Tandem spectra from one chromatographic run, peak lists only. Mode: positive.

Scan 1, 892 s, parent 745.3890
{"moz": [308.2038, 312.2650, 384.2087, 407.0289, 479.2183, 484.3598, 522.5251, 550.4659, 591.3620, 701.4518, 703.4541, 705.5110, 717.1299],
 "I": [64.1, 64.1, 74.4, 46.1, 87.2, 51.3, 71.8, 48.7, 79.5, 100.0, 48.7, 51.3, 51.3]}

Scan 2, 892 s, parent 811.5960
{"moz": [223.0882, 407.0872, 453.2787, 613.3084, 631.6130, 639.0777, 646.0890, 660.3715, 680.4788, 700.0034, 711.4793, 712.4727, 727.5150, 727.5584, 738.5150, 744.8983, 766.4579, 811.5963],
 "I": [4.7, 6.2, 5.2, 4.7, 4.7, 7.0, 10.6, 4.7, 9.1, 4.7, 4.7, 4.7, 4.7, 5.2, 5.2, 5.2, 4.7, 100.0]}

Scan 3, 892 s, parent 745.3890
{"moz": [222.0868, 265.0865, 487.3223, 489.2975, 526.9886, 529.1719, 544.2476, 610.6179, 626.4179, 685.5293, 699.4911, 705.4976],
 "I": [81.4, 76.7, 67.4, 53.5, 44.2, 41.9, 46.5, 100.0, 51.1, 46.5, 55.8, 86.0]}

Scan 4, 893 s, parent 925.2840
{"moz": [87.0456, 117.0975, 206.1391, 223.0691, 297.0851, 309.2355, 355.0584, 355.0735, 356.0706, 371.1095, 372.1043, 372.1145, 429.0888, 430.0959, 445.1147, 445.1289, 447.1207, 504.1287, 505.1216, 560.4845, 867.6640, 868.6749],
 "I": [9.5, 16.3, 9.5, 24.9, 13.6, 9.5, 10.6, 49.6, 14.9, 100.0, 34.9, 11.8, 20.8, 12.0, 8.3, 23.9, 19.0, 15.2, 9.1, 8.4, 14.1, 9.2]}

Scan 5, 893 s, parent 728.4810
{"moz": [115.0728, 389.2610, 422.3408, 430.0992, 603.9877, 604.7280, 616.3652, 619.5302, 621.4413, 649.4077, 653.4115, 678.4434, 687.4360, 687.4750, 697.4655, 700.4326, 728.4907],
 "I": [21.2, 100.0, 29.4, 21.2, 31.8, 34.1, 23.5, 23.5, 23.5, 21.2, 29.4, 21.2, 23.5, 29.4, 23.5, 29.4, 37.6]}

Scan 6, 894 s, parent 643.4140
{"moz": [103.9913, 133.0819, 200.1282, 221.1597, 502.8481, 558.1304, 562.9913, 587.3029, 607.4758, 625.5301],
 "I": [51.3, 46.2, 100.0, 61.5, 53.9, 69.2, 69.2, 61.5, 76.9, 56.4]}

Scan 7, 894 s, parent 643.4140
{"moz": [89.0592, 133.0883, 139.0788, 369.2423, 373.1065, 393.7683, 472.9557, 483.2770, 530.2108, 589.1372],
 "I": [29.6, 59.3, 27.2, 38.3, 24.7, 100.0, 50.6, 27.2, 24.7, 25.9]}

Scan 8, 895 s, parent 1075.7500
{"moz": [227.0498, 355.0768, 371.0964, 375.0884, 430.0964, 445.1163, 447.1178, 516.8784, 548.4636, 550.7469, 623.4116, 639.2424, 764.1951, 866.6541, 880.2003, 933.1581, 949.8141, 1075.7400],
 "I": [5.2, 9.9, 5.8, 5.2, 8.4, 29.1, 7.8, 5.5, 8.1, 9.9, 5.8, 7.3, 9.0, 7.0, 5.2, 7.3, 5.2, 100.0]}

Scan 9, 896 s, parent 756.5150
{"moz": [256.1320, 262.9156, 273.2054, 355.0851, 379.0015, 408.2638, 426.2325, 438.7860, 443.1390, 503.1128, 517.3785, 529.7752, 576.5352, 659.6298, 682.6174, 721.6119, 726.3895, 735.2169, 756.5136],
 "I": [11.7, 3.7, 4.5, 5.3, 4.3, 4.3, 3.7, 6.8, 5.3, 3.7, 4.1, 4.1, 3.9, 4.9, 5.1, 4.1, 4.3, 3.7, 100.0]}

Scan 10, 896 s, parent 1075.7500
{"moz": [389.0355, 521.1354, 539.8721, 721.4196, 895.9807, 940.6182, 992.1011, 1029.9385, 1034.6979, 1075.7343],
 "I": [4.6, 4.4, 27.0, 8.7, 4.9, 4.9, 4.4, 5.1, 5.1, 100.0]}

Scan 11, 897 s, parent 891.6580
{"moz": [193.0076, 282.0567, 355.0644, 355.0807, 358.0669, 375.1813, 430.1043, 432.0874, 561.4114, 570.2053, 628.7562, 641.4218, 724.6332, 731.1597, 791.5353, 810.9374, 849.6396, 850.9730, 851.6399, 891.6514],
 "I": [3.6, 3.3, 3.1, 3.8, 5.2, 3.5, 4.8, 4.3, 3.5, 3.3, 4.2, 6.1, 3.5, 9.2, 5.0, 3.5, 3.6, 4.7, 3.5, 100.0]}

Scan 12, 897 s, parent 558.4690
{"moz": [122.9293, 232.1100, 258.9472, 277.1519, 279.1330, 280.0963, 285.1854, 342.9360, 347.1739, 519.4351, 519.4490],
 "I": [78.0, 100.0, 64.0, 36.0, 86.0, 48.0, 46.0, 44.0, 80.0, 42.0, 55.9]}

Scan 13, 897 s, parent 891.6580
{"moz": [147.0665, 208.9220, 222.0923, 240.1071, 355.0740, 357.0735, 357.0853, 417.0269, 422.0033, 430.0848, 430.1082, 432.0866, 457.1395, 489.3370, 500.0488, 524.2671, 583.3807, 675.5119, 743.3004, 850.9701, 857.3176, 891.6533],
 "I": [3.1, 2.8, 4.3, 2.7, 4.9, 4.5, 7.0, 3.4, 2.8, 4.0, 2.7, 2.7, 2.6, 2.6, 2.8, 2.7, 3.5, 2.8, 3.2, 3.2, 2.7, 100.0]}

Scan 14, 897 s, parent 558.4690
{"moz": [212.0458],
 "I": [100.0]}

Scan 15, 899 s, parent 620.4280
{"moz": [263.2409, 273.1866, 382.9667, 391.2677, 451.2412, 511.1436, 516.3437, 517.3418, 538.3768, 593.3140, 620.4250],
 "I": [10.7, 17.3, 11.9, 10.7, 13.1, 12.5, 11.3, 11.9, 12.5, 10.7, 100.0]}

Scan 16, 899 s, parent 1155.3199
{"moz": [791.0103, 823.8874, 949.0301, 952.1189, 1113.9463, 1141.0592],
 "I": [69.7, 57.6, 57.6, 54.6, 100.0, 54.6]}

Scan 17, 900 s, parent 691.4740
{"moz": [145.0201, 179.1017, 351.2090, 386.1958, 437.2613, 458.4303, 475.3054, 493.4590, 504.8315, 512.7049, 545.0558, 633.5390, 679.3647],
 "I": [37.6, 19.4, 40.9, 21.5, 28.0, 32.3, 21.5, 48.4, 95.7, 100.0, 24.7, 48.4, 26.9]}

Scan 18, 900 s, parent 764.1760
{"moz": [87.0934, 115.1127, 223.0707, 328.9662, 373.1006, 467.8034, 682.9791, 689.7014, 751.0760, 764.1830],
 "I": [10.0, 8.3, 20.0, 6.9, 16.9, 9.3, 6.6, 6.9, 13.8, 100.0]}

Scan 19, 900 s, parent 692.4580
{"moz": [239.1628, 269.2176, 269.2478, 273.2442, 278.1178, 341.1912, 359.1136, 362.2279, 363.2527, 415.2901, 438.2966, 512.5554, 545.0307, 577.9369, 619.4600, 658.3925, 692.4655],
 "I": [6.6, 8.4, 7.3, 6.9, 6.6, 7.7, 35.8, 8.8, 7.3, 15.7, 9.1, 6.6, 8.4, 11.3, 8.8, 6.6, 100.0]}

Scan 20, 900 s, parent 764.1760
{"moz": [190.1429, 226.9306, 305.1307, 357.0695, 359.0937, 509.9778, 554.8675, 563.3541, 621.3633, 640.9072, 694.0634, 716.1843, 720.0657, 723.4921, 733.3282, 746.4253, 748.5350],
 "I": [41.5, 45.3, 52.9, 50.9, 100.0, 37.7, 86.8, 37.7, 37.7, 49.1, 39.6, 47.2, 34.0, 34.0, 35.8, 34.0, 60.4]}

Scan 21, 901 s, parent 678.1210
{"moz": [131.0790, 283.1780, 292.2948, 325.0597, 368.0675, 395.1305, 399.0421, 511.3410, 511.4748, 559.3396, 623.2998, 635.4442, 636.9750, 657.4644, 675.9534, 678.1115],
 "I": [7.5, 6.5, 6.5, 9.6, 7.5, 10.3, 19.5, 7.2, 7.9, 10.3, 16.1, 26.4, 6.2, 22.6, 7.2, 100.0]}

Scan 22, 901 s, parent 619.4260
{"moz": [195.1198, 254.1002, 260.1275, 263.1684, 317.2809, 337.3160, 423.0752, 429.0897, 447.1928, 448.3111, 545.2595, 584.4667, 584.5029],
 "I": [87.2, 66.7, 51.3, 51.3, 64.1, 46.2, 71.8, 46.2, 100.0, 53.8, 79.5, 53.8, 46.2]}

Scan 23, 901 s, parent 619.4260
{"moz": [83.0514, 272.0892, 294.1992, 307.1099, 369.2247, 609.2050, 612.4072, 619.4188],
 "I": [11.9, 18.5, 42.2, 12.5, 15.2, 15.8, 13.2, 100.0]}

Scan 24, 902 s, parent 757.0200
{"moz": [81.0391, 281.0438, 281.0782, 299.9859, 307.1873, 432.1876, 517.2458, 545.4494, 588.3130, 596.5235, 693.5601, 729.4414, 740.7233],
 "I": [20.5, 13.7, 21.9, 24.7, 17.1, 13.0, 18.5, 31.5, 14.4, 23.3, 15.1, 19.2, 100.0]}

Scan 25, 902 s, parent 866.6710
{"moz": [64.9788, 425.3246, 536.0546, 592.4158, 607.0212, 612.3372, 628.7665, 634.4548, 645.2974, 647.9849, 650.4630, 661.4567, 686.4915, 709.2471, 732.4563, 739.5588, 780.0322, 781.5663, 810.2850, 825.5103, 834.4360, 866.6768],
 "I": [8.0, 7.1, 6.5, 8.3, 5.5, 5.8, 9.8, 14.1, 7.4, 6.5, 17.2, 6.5, 15.4, 5.5, 6.8, 8.6, 5.5, 6.5, 6.1, 10.1, 6.1, 100.0]}

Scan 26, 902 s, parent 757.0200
{"moz": [194.9973, 221.0820, 235.1359, 370.0390, 430.2949, 447.2895, 485.7800, 519.4361, 554.9661, 578.0948, 611.4711, 636.8693, 657.0312, 743.4822, 757.0289],
 "I": [2.4, 2.2, 5.2, 3.7, 2.9, 3.2, 2.2, 2.4, 2.2, 2.8, 3.2, 2.4, 7.8, 2.5, 100.0]}

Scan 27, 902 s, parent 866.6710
{"moz": [289.9308, 405.1807, 436.0326, 667.4214, 698.5454, 713.5033, 741.5344, 780.6874, 849.8176, 863.4641, 866.6713],
 "I": [10.0, 6.3, 6.0, 5.2, 8.0, 5.2, 6.0, 6.3, 8.3, 11.7, 100.0]}

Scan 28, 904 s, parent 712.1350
{"moz": [107.9667, 331.2065, 345.1222, 398.1070, 421.3185, 466.3524, 507.4326, 545.3263, 545.3622, 582.0192, 610.3224, 637.6213, 653.4567, 667.4847, 672.9425, 696.2229],
 "I": [35.1, 31.6, 42.1, 35.1, 31.6, 42.1, 31.6, 56.1, 56.1, 68.4, 31.6, 100.0, 40.4, 31.6, 33.3, 40.4]}

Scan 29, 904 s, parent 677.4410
{"moz": [73.0310, 113.1277, 182.1459, 335.8710, 381.8801, 398.1044, 416.3657, 417.3648, 425.4565, 449.2906, 578.6151, 579.4611, 637.5594, 648.7787, 677.4487],
 "I": [4.2, 3.9, 4.7, 3.4, 3.4, 3.9, 3.3, 4.4, 3.6, 3.1, 3.1, 4.6, 9.6, 6.7, 100.0]}

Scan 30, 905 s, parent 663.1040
{"moz": [139.9114, 231.0649, 439.2128, 462.0536, 499.1401, 551.3288, 607.3818, 607.4083, 608.4110, 636.7243, 663.1110],
 "I": [5.6, 6.3, 4.6, 4.4, 6.3, 6.8, 15.6, 34.2, 8.0, 8.8, 100.0]}

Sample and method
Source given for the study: cover crops
Preparation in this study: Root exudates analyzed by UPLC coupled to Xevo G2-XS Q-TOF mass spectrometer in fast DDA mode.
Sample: material: root exudate
Dataset: CoverCrop RootExudates LCMS/MS DDA
